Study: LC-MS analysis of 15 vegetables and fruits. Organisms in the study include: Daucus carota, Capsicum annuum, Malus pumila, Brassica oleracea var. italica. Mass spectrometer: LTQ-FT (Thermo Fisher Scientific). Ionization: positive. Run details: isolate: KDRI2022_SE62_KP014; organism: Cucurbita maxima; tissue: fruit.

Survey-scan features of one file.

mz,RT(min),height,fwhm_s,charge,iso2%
280.993,9.69,4.7e5,21,1,15
962.239,9.69,1.5e5,28,-,-
213.018,9.69,1.0e5,21,-,-
208.039,9.69,9.8e4,21,-,-
394.973,9.69,8.6e4,24,-,-
400.938,9.69,7.4e4,28,-,-
846.066,9.69,7.2e4,36,-,-
610.567,9.69,6.8e4,28,-,-
670.709,9.69,5.3e4,35,-,-
626.799,10.70,2.3e5,20,-,-
542.838,10.70,1.2e5,20,-,-
526.757,10.70,9.4e4,38,-,-
374.916,10.70,9.2e4,20,-,-
458.878,10.70,8.0e4,20,-,-
290.954,10.70,7.5e4,23,-,-
778.640,10.70,7.4e4,14,-,-
544.837,10.70,6.4e4,20,-,-
694.680,10.77,8.9e4,32,-,-
610.720,10.77,7.6e4,36,-,-
442.796,10.77,7.0e4,42,-,-
696.680,10.77,5.8e4,28,-,-
864.606,10.77,5.5e4,28,-,-
632.649,10.94,5.1e5,19,-,-
548.688,10.94,4.7e5,19,-,-
464.726,10.94,4.4e5,19,-,-
380.765,10.94,4.3e5,15,-,-
716.608,10.94,3.9e5,19,-,-
296.803,10.94,3.7e5,19,-,-
800.571,10.94,3.4e5,19,-,-
634.647,10.94,3.3e5,19,-,-
718.608,10.94,3.3e5,19,-,-
802.570,10.94,2.9e5,19,-,-
550.686,10.94,2.9e5,19,-,-
886.531,10.94,2.3e5,19,-,-
466.725,10.94,2.0e5,19,-,-
970.491,10.94,1.7e5,19,-,-
968.494,10.94,1.5e5,27,-,-
1054.453,10.94,1.3e5,19,-,-
673.647,10.94,6.4e4,27,-,-
924.533,11.02,1.0e5,18,-,-
755.618,11.02,9.7e4,22,-,-
757.611,11.02,9.1e4,22,-,-
290.847,11.09,1.8e6,36,1,29
542.731,11.09,1.6e6,18,1,55
458.770,11.09,1.3e6,18,1,48
626.692,11.09,1.3e6,18,1,63
374.808,11.09,1.1e6,22,1,38
710.653,11.09,1.0e6,18,1,76
794.616,11.09,7.7e5,18,1,86
878.577,11.09,7.1e5,18,1,93
206.886,11.09,6.1e5,36,-,-
964.531,11.09,4.0e5,18,1,46
882.571,11.09,2.5e5,18,-,-
753.627,11.09,2.5e5,32,-,-
669.671,11.09,2.3e5,18,-,-
798.610,11.09,2.2e5,32,-,-
714.648,11.09,2.2e5,32,-,-
1046.488,11.09,2.0e5,13,-,-
630.689,11.09,2.0e5,32,-,-
546.728,11.09,2.0e5,18,-,-
754.627,11.09,1.9e5,32,-,-
963.534,11.09,1.8e5,22,-,-
668.673,11.09,1.7e5,32,-,-
881.573,11.09,1.5e5,18,-,-
1132.451,11.09,1.4e5,28,1,62
585.712,11.09,1.3e5,32,1,-
1050.483,11.09,1.2e5,13,-,-
462.766,11.09,1.1e5,18,-,-
839.586,11.09,1.1e5,32,-,-
614.740,11.09,9.8e4,52,-,-
584.711,11.09,9.7e4,32,-,-
923.543,11.09,9.5e4,18,-,-
747.087,11.09,8.8e4,37,-,-
1131.459,11.09,7.7e4,28,-,-
651.793,11.09,7.6e4,36,-,-
671.659,11.09,6.1e4,27,-,-
378.805,11.09,6.1e4,32,-,-
962.235,11.16,7.2e4,37,-,-
342.106,11.23,9.6e4,17,-,-
543.132,11.37,8.5e5,13,1,-
517.011,11.37,2.3e5,8,-,-
304.150,11.37,2.1e5,28,-,-
298.993,11.37,1.5e5,15,-,-
329.003,11.37,1.3e5,13,-,-
782.256,11.37,1.2e5,10,-,-
461.045,11.37,5.5e4,12,-,-
381.079,11.40,1.9e6,15,1,8
268.139,11.40,6.1e5,12,1,-
418.155,11.40,2.6e5,12,1,-
641.108,11.40,2.2e5,15,-,-
682.240,11.40,2.0e5,10,-,-
432.171,11.40,1.5e5,10,-,-
671.118,11.40,1.0e5,12,-,-
438.099,11.40,1.0e5,12,-,-
505.175,11.40,8.4e4,15,1,-
859.121,11.40,8.4e4,12,-,-
468.111,11.40,6.6e4,15,-,-
650.212,11.40,6.3e4,10,-,-
448.165,11.45,2.3e6,12,1,4
520.187,11.45,1.5e6,12,1,6
723.194,11.45,8.2e5,15,1,16
610.218,11.45,2.9e5,12,1,-
178.071,11.45,1.9e5,15,-,-
603.152,11.45,1.7e5,15,-,-
844.291,11.45,1.3e5,12,-,-
557.110,11.45,1.1e5,15,-,-
592.996,11.45,7.5e4,16,-,-
696.217,11.45,6.0e4,9,-,-
475.176,11.49,7.8e5,14,-,-
441.100,11.49,6.8e5,12,1,-
705.184,11.49,3.7e5,16,1,14
772.270,11.49,2.6e5,10,1,-
765.204,11.49,1.7e5,14,-,-
624.198,11.49,1.3e5,12,-,-
685.239,11.49,1.2e5,12,-,-
366.079,11.49,1.1e5,12,-,-
360.149,11.49,6.9e4,15,-,-
637.229,11.49,6.8e4,16,-,-
279.047,11.52,2.4e5,18,-,-
799.281,11.52,9.4e4,18,-,-
617.131,11.52,7.4e4,10,-,-
476.160,11.57,4.1e6,17,1,5
800.265,11.57,9.5e5,17,1,-
394.074,11.64,4.3e5,15,-,-
424.084,11.64,1.7e5,17,-,-
556.126,11.64,1.5e5,15,-,-
134.045,11.64,8.2e4,14,-,-
1046.335,11.64,6.6e4,13,-,-
147.076,11.71,1.5e5,16,-,-
638.212,11.77,1.1e6,16,1,-
651.244,11.77,7.7e5,10,-,-
489.192,11.77,4.1e5,12,1,-
293.145,11.77,1.5e5,10,-,-
432.170,11.77,6.7e4,14,-,-
594.223,11.81,1.1e5,8,-,-
679.062,11.84,6.7e4,20,-,-
608.238,11.88,1.2e6,10,1,7
770.289,11.88,1.3e5,12,1,-
364.100,11.88,5.4e4,12,-,-
446.186,11.94,9.7e5,10,1,-
932.343,11.94,9.3e4,9,-,-
517.010,11.94,5.7e4,9,-,-
284.134,11.97,1.1e5,10,-,-
490.176,12.02,1.0e6,13,1,4
652.227,12.02,2.6e5,11,1,-
867.235,12.02,1.0e5,11,1,-
314.108,12.02,6.1e4,13,-,-
441.100,12.07,3.2e5,16,1,-
279.047,12.07,3.1e5,22,1,-
258.110,12.07,1.8e5,14,-,-
148.060,12.07,1.4e5,14,-,-
328.123,12.07,9.4e4,14,-,-
603.151,12.07,7.3e4,25,-,-
477.163,12.07,6.6e4,18,-,-
783.213,12.12,7.0e4,16,-,-
685.238,12.16,6.6e5,16,1,9
505.175,12.16,4.5e5,30,1,-
261.037,12.16,8.4e4,22,-,-
523.185,12.16,7.8e4,13,-,-
343.123,12.20,2.0e6,16,1,2
361.135,12.20,1.1e5,13,-,-
847.292,12.20,9.7e4,19,1,-
309.128,12.20,6.4e4,16,-,-
266.123,12.23,3.0e5,25,1,-
417.159,12.23,9.7e4,13,-,-
411.089,12.23,9.3e4,11,-,-
183.086,12.23,6.6e4,11,-,-
223.081,12.29,1.4e5,13,-,-
385.135,12.29,8.2e4,16,-,-
355.123,12.34,2.5e5,17,-,-
517.175,12.34,1.3e5,17,-,-
964.823,12.34,1.1e5,33,-,-
234.097,12.34,9.5e4,14,-,-
991.331,12.34,7.9e4,33,-,-
697.243,12.34,6.8e4,25,-,-
547.184,12.34,6.6e4,14,-,-
487.165,12.38,1.1e6,25,1,5
679.228,12.38,4.4e5,18,1,-
811.270,12.38,3.0e5,21,1,-
423.089,12.38,1.3e5,26,-,-
458.150,12.38,9.0e4,23,-,-
472.164,12.38,8.6e4,14,-,-
973.316,12.38,5.9e4,20,-,-
325.073,12.38,5.5e4,28,-,-
325.112,12.43,2.4e7,20,1,3
649.217,12.43,5.3e6,18,1,7
289.091,12.43,8.6e5,20,1,-
673.217,12.43,2.2e5,29,-,-
675.750,12.43,1.7e5,31,-,-
677.020,12.43,1.6e5,31,-,-
271.081,12.43,1.3e5,23,-,-
674.483,12.43,1.3e5,29,-,-
203.150,12.43,8.6e4,20,-,-
451.143,12.43,8.2e4,14,-,-
620.200,12.43,7.2e4,14,-,-
145.049,12.43,6.5e4,26,-,-
967.421,12.43,6.4e4,33,-,-
610.561,12.43,5.7e4,26,-,-
676.601,12.43,5.5e4,23,-,-
525.121,12.48,5.8e5,20,1,-
363.068,12.48,4.5e5,20,1,-
342.139,12.48,4.3e5,20,-,-
307.102,12.48,3.1e5,20,-,-
687.174,12.48,2.9e5,23,1,-
219.026,12.48,2.6e5,32,-,-
504.192,12.48,2.4e5,20,-,-
666.243,12.48,1.4e5,17,-,-
750.202,12.48,1.3e5,29,-,-
849.226,12.48,1.3e5,19,-,-
430.192,12.48,1.2e5,14,-,-
843.095,12.48,1.2e5,31,-,-
747.084,12.48,1.1e5,29,-,-
671.960,12.48,1.1e5,22,-,-
613.676,12.48,1.0e5,23,-,-
464.142,12.48,1.0e5,14,-,-
959.678,12.48,6.7e4,20,-,-
585.140,12.48,6.4e4,23,-,-
325.163,12.48,5.9e4,12,-,-
325.062,12.48,5.7e4,17,-,-
667.228,12.53,1.3e6,19,1,9
204.086,12.53,2.1e5,50,-,-
310.113,12.53,1.4e5,14,-,-
384.150,12.53,1.1e5,26,-,-
1029.290,12.53,7.7e4,23,-,-
284.080,12.53,6.8e4,38,-,-
198.097,12.53,5.7e4,37,-,-
685.238,12.58,2.9e5,14,-,-
427.094,12.58,1.9e5,16,-,-
867.238,12.58,8.3e4,29,-,-
235.128,12.62,1.8e5,14,-,-
321.103,12.67,7.1e4,12,-,-
249.037,12.67,5.3e4,12,-,-
388.093,12.71,6.7e4,27,-,-
298.061,12.71,5.9e4,26,-,-
414.044,12.75,7.0e4,15,-,-
819.293,12.75,6.1e4,9,-,-
353.084,12.75,5.6e4,10,-,-
1009.341,12.79,5.9e4,23,-,-
315.128,12.79,5.7e4,17,-,-
793.226,12.79,5.4e4,20,2,-
885.246,12.83,2.2e5,20,1,-
864.318,12.83,9.2e4,21,-,-
293.063,12.83,9.1e4,10,-,-
603.151,12.83,9.1e4,17,-,-
738.150,12.83,9.0e4,26,-,-
657.244,12.83,7.5e4,9,-,-
622.167,12.83,7.4e4,12,-,-
900.204,12.83,6.0e4,7,-,-
541.141,12.83,6.0e4,23,2,-
543.132,12.87,8.1e5,16,1,13
685.238,12.87,7.0e5,14,1,-
522.202,12.87,4.2e5,48,1,-
847.292,12.87,2.9e5,15,1,-
1047.298,12.87,1.5e5,18,1,-
1026.373,12.87,8.5e4,21,-,-
446.186,12.87,7.9e4,18,-,-
723.194,12.91,3.4e5,39,-,-
705.184,12.91,3.3e5,26,1,-
867.235,12.91,9.0e4,28,-,-
667.228,12.96,9.6e5,20,1,8
505.174,12.96,4.0e5,23,1,-
276.119,12.96,2.1e5,14,-,-
829.281,12.96,2.1e5,43,1,17
325.112,13.01,6.8e6,20,1,2
649.218,13.01,2.3e6,18,1,8
381.079,13.01,1.7e6,52,1,7
487.165,13.01,1.3e6,20,1,5
360.149,13.01,1.0e6,31,1,3
343.123,13.01,8.0e5,20,1,-
388.181,13.01,8.0e5,20,1,-
289.091,13.01,3.8e5,20,1,-
363.068,13.01,2.5e5,20,1,8
342.139,13.01,2.3e5,20,-,-
525.121,13.01,2.2e5,23,1,-
307.102,13.01,1.6e5,20,1,-
973.324,13.01,1.1e5,15,-,-
271.081,13.01,5.7e4,17,-,-
458.186,13.06,2.4e6,18,1,5
811.270,13.06,3.8e5,15,1,-
620.242,13.06,1.1e5,15,-,-
991.341,13.06,5.6e4,25,-,-
649.783,13.06,5.3e4,24,-,-
504.187,13.10,1.8e5,23,-,-
490.177,13.10,1.2e5,23,1,-
161.092,13.10,6.8e4,12,-,-
503.208,13.16,6.9e5,14,-,-
659.249,13.16,1.8e5,14,-,-
684.255,13.16,1.5e5,23,-,-
839.312,13.16,1.4e5,15,-,-
322.149,13.16,1.3e5,12,-,-
497.197,13.16,1.3e5,14,-,-
665.260,13.16,9.6e4,12,-,-
821.303,13.16,8.2e4,12,-,-
504.230,13.16,5.8e4,12,-,-
515.208,13.20,6.1e5,17,1,-
677.259,13.20,4.0e5,17,1,-
702.265,13.20,2.0e5,40,1,-
205.118,13.20,8.1e4,11,-,-
523.210,13.20,6.0e4,29,-,-
857.323,13.25,4.7e5,14,1,11
522.148,13.25,3.1e5,14,1,-
547.234,13.25,1.9e5,11,-,-
883.257,13.25,1.6e5,11,2,-
712.198,13.25,1.3e5,24,2,-
724.198,13.25,9.0e4,39,1,-
541.140,13.25,7.8e4,24,1,-
783.214,13.25,7.2e4,38,-,-
593.192,13.30,2.8e5,17,1,-
609.222,13.30,9.7e4,17,1,-
569.228,13.34,2.9e5,11,1,-
327.128,13.34,1.2e5,11,-,-
275.102,13.34,1.0e5,14,-,-
138.055,13.34,1.0e5,17,-,-
738.149,13.34,1.0e5,29,1,-
335.063,13.34,9.0e4,14,-,-
315.128,13.34,6.7e4,17,-,-
285.117,13.34,6.2e4,11,-,-
222.097,13.34,6.0e4,17,-,-
627.233,13.39,2.1e5,14,1,-
323.073,13.39,5.9e4,18,-,-
302.144,13.39,5.6e4,14,-,-
587.228,13.44,4.4e5,15,1,-
864.318,13.44,9.7e4,10,-,-
622.167,13.44,6.5e4,18,2,-
793.223,13.44,6.3e4,15,2,-
484.116,13.64,3.2e5,18,-,-
605.202,13.64,2.3e5,14,1,-
263.016,13.64,1.3e5,21,-,-
263.087,13.71,1.1e5,17,-,-
230.113,13.83,1.3e6,14,-,-
193.070,13.83,2.5e5,18,-,-
256.081,13.89,8.9e5,11,-,-
612.246,13.89,8.6e5,26,-,-
664.116,13.89,7.7e5,11,-,-
607.205,13.89,2.5e5,11,-,-
325.043,13.89,2.1e5,11,-,-
302.134,13.89,1.6e5,11,-,-
674.483,13.89,1.1e5,22,-,-
964.819,13.89,8.8e4,22,-,-
308.091,13.95,1.4e7,15,1,4
307.083,13.95,1.2e6,11,2,-
646.175,13.95,4.7e5,18,-,-
651.214,13.95,4.0e5,11,1,-
677.020,13.95,2.3e5,15,-,-
470.143,13.95,2.3e5,11,-,-
675.748,13.95,2.2e5,15,-,-
614.740,13.95,2.0e5,15,-,-
843.092,13.95,1.8e5,22,-,-
962.237,13.95,1.6e5,19,-,-
612.644,13.95,1.4e5,18,-,-
748.640,13.95,1.4e5,15,-,-
959.673,13.95,1.3e5,18,-,-
671.961,13.95,1.3e5,15,-,-
649.221,13.95,1.0e5,14,-,-
615.791,13.95,8.4e4,19,-,-
751.767,13.95,8.1e4,32,-,-
1124.112,13.95,7.6e4,29,-,-
744.080,13.95,7.5e4,19,-,-
610.563,13.95,7.3e4,18,-,-
416.212,13.95,6.7e4,11,-,-
256.129,14.02,1.5e5,12,-,-
269.108,14.02,6.9e4,15,-,-
204.134,14.02,6.5e4,15,-,-
416.140,14.08,2.5e6,27,1,3
831.272,14.15,7.9e4,23,1,-
284.099,14.15,5.3e4,23,-,-
251.069,14.20,5.9e4,15,-,-
437.133,14.33,9.9e4,52,1,-
400.145,14.33,7.1e4,36,1,-
344.090,14.56,9.9e4,36,1,-
360.149,14.86,1.8e5,66,1,-
589.069,14.86,9.1e4,44,1,-
619.043,14.95,8.3e4,60,1,-
438.979,15.09,3.2e5,50,1,11
230.990,15.09,3.0e5,50,1,8
409.018,15.17,2.1e5,54,1,-
437.971,15.17,2.0e5,54,-,-
423.017,15.17,8.7e4,54,1,-
210.060,15.24,3.2e5,50,1,-
631.006,15.24,2.0e5,40,1,11
245.076,15.24,6.2e4,76,-,-
193.034,15.34,2.7e5,45,1,-
234.060,15.34,8.4e4,40,-,-
323.144,15.34,5.4e4,50,1,-
256.081,19.96,5.9e4,17,1,-
308.090,20.30,7.4e6,12,1,4
305.109,20.30,5.9e5,12,-,-
677.017,20.30,9.0e4,29,-,-
614.737,20.30,6.5e4,29,-,-
747.088,20.30,5.4e4,25,-,-
675.746,20.37,7.8e4,25,-,-
673.219,20.37,7.3e4,29,-,-
314.144,20.37,6.4e4,21,-,-
193.034,20.44,5.6e5,17,1,-
210.060,20.44,2.4e5,26,-,-
437.971,20.44,2.2e5,29,-,-
234.060,20.44,1.6e5,13,-,-
374.107,20.44,1.5e5,22,-,-
438.979,20.44,1.4e5,18,1,-
409.018,20.44,1.3e5,23,-,-
